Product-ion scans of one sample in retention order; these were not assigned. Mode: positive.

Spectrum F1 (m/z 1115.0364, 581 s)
176.0259 261
194.0345 921
195.0318 239
196.0331 999
197.0354 305
198.0453 211
870.0864 250
894.8651 228
915.1497 228
923.7746 205

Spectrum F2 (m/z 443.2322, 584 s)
177.1605 929
205.0068 789
208.1075 683
247.1131 719
326.3625 876
349.3929 999
367.3640 701
377.8367 666
390.8413 614
393.3281 719

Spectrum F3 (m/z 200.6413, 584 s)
46.0083 291
106.9945 305
116.9320 188
117.9309 193
120.9547 229
128.9494 999
143.9509 202
146.9634 202
186.9318 237
198.9424 188

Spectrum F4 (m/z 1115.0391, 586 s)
159.9740 175
176.0257 244
178.0223 161
192.0163 371
193.0298 192
194.0339 999
196.0321 458
371.1768 135
838.7866 192
968.7144 161

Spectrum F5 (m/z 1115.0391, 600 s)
107.9684 591
113.0248 272
152.9861 251
173.9146 306
194.0298 999
196.0226 360
196.0895 265
267.1425 360
550.7377 292
893.7812 258

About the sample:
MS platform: maXis
Run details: dose: 10 µM; extract: methanol; run type: standard
Study: NIH Pharmacologically Active Library
MassIVE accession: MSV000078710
